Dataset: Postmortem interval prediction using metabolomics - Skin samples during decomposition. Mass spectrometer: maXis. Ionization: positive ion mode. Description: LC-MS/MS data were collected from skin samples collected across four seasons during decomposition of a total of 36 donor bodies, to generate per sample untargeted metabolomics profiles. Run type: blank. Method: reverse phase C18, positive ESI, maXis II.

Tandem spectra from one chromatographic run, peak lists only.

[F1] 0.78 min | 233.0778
105.032	4;
112.992	8;
144.001	5;
144.971	5;
160.981	5;
173.066	4;
173.151	5;
186.021	7;
197.005	4;
199.091	7;
215.016	9;
233.077	100

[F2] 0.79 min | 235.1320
117.990	65;
163.966	96;
176.115	87;
179.075	20;
189.023	68;
212.003	100;
213.955	27;
217.119	47;
228.950	63;
229.006	51

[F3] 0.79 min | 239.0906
104.877	4;
105.026	21;
119.080	20;
139.041	17;
163.073	100;
164.041	8;
187.984	8;
211.032	14;
215.012	19;
221.151	15;
239.089	13

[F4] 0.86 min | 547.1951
233.076	11;
335.178	2;
337.105	100;
338.106	16

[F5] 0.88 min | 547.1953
233.062	8;
233.083	17;
337.020	5;
337.107	100;
337.245	2;
338.109	15;
339.119	3

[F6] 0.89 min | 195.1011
105.069	9;
171.964	7;
195.098	100

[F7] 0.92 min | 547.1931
233.078	14;
337.028	3;
337.105	100;
338.038	2;
338.102	17;
339.081	3

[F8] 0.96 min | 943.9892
337.081	9;
430.957	5;
437.652	12;
448.967	7;
469.069	10;
567.962	11;
584.170	10;
674.478	14;
901.946	5;
943.995	100

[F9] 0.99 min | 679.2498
163.063	2;
164.072	2;
337.013	3;
337.048	6;
337.104	60;
338.107	11;
365.135	100;
366.137	24;
367.141	5;
434.995	2

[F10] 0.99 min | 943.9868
335.187	58;
342.838	56;
373.117	42;
425.952	64;
479.333	100;
521.089	47;
786.682	21;
787.339	18;
808.813	47;
839.773	22

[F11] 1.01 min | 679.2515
163.057	3;
337.105	47;
338.114	15;
339.112	5;
362.896	3;
365.061	2;
365.135	100;
365.196	3;
366.103	4;
366.140	36;
367.137	7;
368.141	3

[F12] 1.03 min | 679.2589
337.026	5;
337.050	6;
337.104	65;
338.037	2;
338.109	15;
339.108	2;
363.126	3;
365.045	6;
365.132	100;
365.207	2;
366.139	19;
367.148	2

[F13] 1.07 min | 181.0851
99.049	100;
113.950	70;
123.040	91;
141.962	65;
159.956	28

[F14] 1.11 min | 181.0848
98.978	16;
141.949	13;
165.103	11;
181.083	100

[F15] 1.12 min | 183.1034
97.945	18;
97.968	6;
99.050	26;
101.060	32;
105.067	42;
106.031	21;
131.975	24;
139.052	19;
159.975	100;
166.066	22;
177.963	46

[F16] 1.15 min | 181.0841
105.037	16;
123.051	13;
125.061	14;
135.116	14;
141.945	22;
155.099	14;
159.972	37;
165.087	9;
174.996	14;
177.966	8;
181.083	100

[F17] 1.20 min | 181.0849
113.968	5;
141.961	22;
159.966	24;
163.131	17;
165.113	9;
175.972	16;
181.088	100

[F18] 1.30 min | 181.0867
111.086	82;
115.009	89;
121.066	98;
141.929	100;
159.954	98

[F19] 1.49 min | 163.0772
104.005	11;
105.035	27;
163.079	100

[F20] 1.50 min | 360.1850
105.030	35;
160.180	4;
163.037	9;
163.078	100;
164.078	45;
217.070	6;
314.994	6;
344.156	7

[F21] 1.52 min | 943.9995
233.085	10;
322.834	5;
326.001	6;
337.077	6;
337.213	9;
427.939	6;
454.895	14;
501.058	8;
518.030	6;
534.575	8;
565.211	4;
569.185	7;
601.103	10;
633.008	10;
651.273	6;
658.922	8;
888.482	9;
943.987	100

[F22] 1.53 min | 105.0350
105.036	100

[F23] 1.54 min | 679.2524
311.349	2;
337.105	66;
338.072	5;
338.108	14;
339.118	2;
364.974	2;
365.066	7;
365.137	100;
366.053	2;
366.141	40;
367.070	4;
367.151	5

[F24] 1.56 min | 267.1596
95.087	12;
245.102	14;
265.163	3;
267.161	100

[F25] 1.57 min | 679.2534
129.060	3;
243.094	2;
246.877	2;
259.720	2;
294.824	3;
337.046	5;
337.105	62;
338.112	14;
365.022	5;
365.136	100;
366.058	2;
366.136	24;
367.117	2;
367.150	4

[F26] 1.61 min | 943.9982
233.079	15;
247.002	10;
256.814	5;
295.080	6;
352.935	4;
358.191	6;
365.130	8;
368.969	5;
555.096	6;
663.360	5;
726.801	8;
817.274	3;
831.147	3;
872.999	3;
927.052	3;
943.990	100

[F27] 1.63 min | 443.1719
157.092	6;
189.050	8;
233.029	13;
233.078	100;
234.089	10;
237.152	8;
250.057	6;
261.117	6;
267.055	7;
326.980	6;
337.105	6;
348.185	4;
366.159	11;
418.092	10

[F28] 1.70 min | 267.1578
227.193	100;
233.887	24;
241.106	73;
245.051	41;
251.211	64;
265.187	49

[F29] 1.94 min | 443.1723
109.140	7;
198.998	5;
233.079	100;
234.068	3;
234.994	7;
235.135	5;
269.104	4;
291.077	2;
307.097	8;
313.200	7;
315.086	6;
337.094	17;
338.105	3;
394.154	2;
399.091	10;
401.317	10;
402.240	8

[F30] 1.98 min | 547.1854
233.078	16;
234.085	3;
336.962	2;
337.107	100;
338.053	3;
338.113	18

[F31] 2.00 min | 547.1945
233.080	20;
234.078	3;
337.106	100;
338.042	2;
338.113	23;
339.094	2

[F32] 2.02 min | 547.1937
233.079	18;
313.196	2;
337.008	4;
337.105	100;
338.108	28;
339.104	4;
365.152	2;
545.428	2

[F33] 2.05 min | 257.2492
95.088	40;
105.035	39;
149.020	25;
150.063	47;
163.079	100;
164.065	37;
181.088	35;
198.023	22;
231.049	28;
239.114	18;
239.130	28;
241.184	34;
247.078	29;
249.042	25;
253.244	7

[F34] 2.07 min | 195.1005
194.123	12;
195.058	38;
195.105	100;
195.221	3

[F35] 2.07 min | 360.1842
91.061	5;
105.029	13;
106.032	4;
123.081	3;
156.952	3;
163.075	100;
164.080	14;
227.071	4;
245.048	3;
321.221	5;
339.220	2;
343.151	4

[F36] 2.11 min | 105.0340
105.036	100

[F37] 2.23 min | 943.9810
212.100	12;
233.072	11;
233.088	11;
254.806	14;
264.102	16;
299.936	15;
310.742	9;
337.130	11;
515.056	15;
545.183	17;
596.195	11;
657.981	11;
696.867	7;
737.168	8;
746.902	13;
785.869	11;
798.715	10;
943.991	100

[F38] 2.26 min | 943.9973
175.967	13;
189.224	9;
249.059	23;
308.772	12;
324.761	14;
331.394	6;
365.133	20;
435.102	6;
449.117	10;
528.762	13;
529.214	12;
545.947	13;
579.259	9;
673.107	20;
763.410	7;
778.301	15;
868.189	7;
943.985	100

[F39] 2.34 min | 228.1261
101.023	21;
105.036	37;
115.042	12;
149.057	100;
167.133	19;
173.125	20;
185.180	18;
188.170	17;
200.178	18;
209.151	34;
210.156	23;
210.196	7;
211.073	20;
211.096	65

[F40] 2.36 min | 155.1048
105.036	32;
109.102	100;
110.980	12;
131.977	28;
138.101	14

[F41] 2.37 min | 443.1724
149.058	14;
149.922	17;
164.045	15;
217.085	16;
219.047	7;
233.056	26;
233.081	100;
234.056	18;
261.103	10;
319.126	19;
322.171	17;
337.094	19;
341.195	9;
344.352	13;
390.076	14;
405.082	14;
423.328	15;
441.193	14

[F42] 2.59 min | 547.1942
133.971	2;
233.078	14;
234.087	2;
337.105	100;
338.107	22

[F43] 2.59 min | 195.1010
194.075	7;
195.058	22;
195.098	100;
195.123	17

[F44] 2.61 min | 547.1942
233.076	19;
337.104	100;
338.110	25;
339.103	4

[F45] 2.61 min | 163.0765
105.031	100;
107.057	38;
141.022	37

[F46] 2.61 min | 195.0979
91.057	100;
94.890	19;
133.080	44;
136.026	40

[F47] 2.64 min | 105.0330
92.720	13;
105.033	100

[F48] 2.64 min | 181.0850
124.035	19;
131.945	4;
158.025	25;
163.042	20;
181.081	100

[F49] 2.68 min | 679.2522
337.106	63;
338.109	11;
339.117	2;
365.135	100;
366.138	22;
367.150	2

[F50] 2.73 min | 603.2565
164.929	6;
210.089	8;
221.062	6;
261.107	46;
262.094	10;
289.077	10;
337.077	18;
337.106	27;
338.054	6;
365.026	8;
365.138	100;
366.134	23;
366.930	7;
367.146	13;
391.048	6;
407.010	6;
427.065	9;
600.056	6

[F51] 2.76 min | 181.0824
102.025	4;
105.033	17;
106.031	4;
107.065	15;
116.101	8;
140.954	14;
141.957	37;
159.943	10;
159.966	42;
164.078	14;
181.081	100

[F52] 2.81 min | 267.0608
95.049	65;
97.104	59;
135.118	72;
191.124	51;
242.914	73;
243.035	45;
245.073	99;
248.242	63;
251.190	61;
265.127	77;
265.222	58;
265.259	100

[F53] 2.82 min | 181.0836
105.034	19;
106.015	26;
115.005	8;
123.068	15;
139.117	18;
141.961	12;
159.968	34;
163.104	21;
163.134	23;
171.965	35;
178.096	5;
181.083	100

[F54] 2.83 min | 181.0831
105.031	23;
151.023	13;
157.973	12;
159.978	28;
163.043	13;
163.121	19;
164.135	12;
181.085	100

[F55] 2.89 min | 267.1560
99.048	100;
141.883	66;
216.028	70;
245.029	89;
249.155	82;
251.170	66;
263.116	75

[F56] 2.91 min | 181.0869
82.015	19;
102.970	25;
125.096	15;
135.114	14;
159.972	39;
163.138	13;
164.073	17;
177.971	19;
181.083	100

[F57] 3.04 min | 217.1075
105.032	16;
111.048	15;
129.054	19;
129.135	11;
158.208	5;
177.080	12;
179.008	19;
201.147	11;
203.015	13;
215.016	16;
217.108	100

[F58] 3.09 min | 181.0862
123.117	76;
157.969	100;
159.968	86;
161.114	100;
162.986	94;
165.085	86

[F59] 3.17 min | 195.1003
131.053	17;
152.000	13;
172.981	10;
195.097	100

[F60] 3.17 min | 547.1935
233.079	10;
337.007	2;
337.105	100;
338.112	16

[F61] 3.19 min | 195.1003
153.968	13;
195.103	100

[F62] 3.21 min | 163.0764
105.028	48;
163.076	100

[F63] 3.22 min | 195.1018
151.038	5;
179.100	9;
195.104	100

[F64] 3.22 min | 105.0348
95.239	3;
105.034	100

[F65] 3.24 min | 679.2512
243.096	2;
337.104	57;
338.102	11;
365.137	100;
366.142	21;
367.148	3

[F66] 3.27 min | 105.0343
95.052	9;
105.032	100

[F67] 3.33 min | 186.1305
93.071	10;
111.087	9;
126.941	8;
127.033	11;
135.082	11;
145.101	7;
145.928	13;
151.112	14;
163.114	34;
164.133	12;
164.990	13;
166.123	7;
167.148	8;
169.098	9;
181.125	10;
186.131	100

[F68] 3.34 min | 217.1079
105.034	78;
143.992	21;
160.984	22;
181.081	17;
181.109	17;
185.036	7;
197.000	22;
197.075	5;
199.121	17;
199.142	20;
199.165	7;
215.004	15;
215.023	26;
217.105	100

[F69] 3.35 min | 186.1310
105.037	16;
107.081	11;
123.079	14;
127.098	9;
143.946	14;
145.087	13;
158.144	11;
162.922	15;
163.090	9;
163.122	56;
164.115	11;
167.100	8;
173.147	15;
180.020	9;
181.103	10;
181.127	51;
182.122	12;
186.131	100

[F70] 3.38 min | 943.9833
233.063	13;
319.185	10;
337.122	21;
424.487	16;
429.163	12;
471.088	11;
535.034	11;
543.047	8;
577.034	14;
578.402	11;
600.464	8;
617.231	10;
644.816	10;
775.429	11;
810.956	15;
841.150	10;
923.383	10;
943.978	100

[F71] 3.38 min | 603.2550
259.059	12;
260.967	10;
261.110	45;
267.060	10;
268.952	12;
291.118	8;
291.940	6;
317.291	16;
337.056	9;
337.115	26;
365.035	10;
365.137	100;
366.138	31;
367.147	12;
395.075	10;
407.317	8;
409.018	10;
471.138	12

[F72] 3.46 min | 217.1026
105.037	100;
106.033	14;
125.074	7;
160.986	44;
179.007	29;
196.989	25;
197.029	23;
201.107	35;
211.074	28;
215.018	82

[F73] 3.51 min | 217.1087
105.033	100;
186.203	9;
197.019	31;
204.068	19;
214.985	15

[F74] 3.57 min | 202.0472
86.090	12;
87.037	17;
95.064	18;
131.089	10;
149.094	12;
160.954	16;
183.102	12;
183.139	12;
184.087	12;
184.137	11;
185.115	8;
186.149	12;
197.075	17;
202.049	100
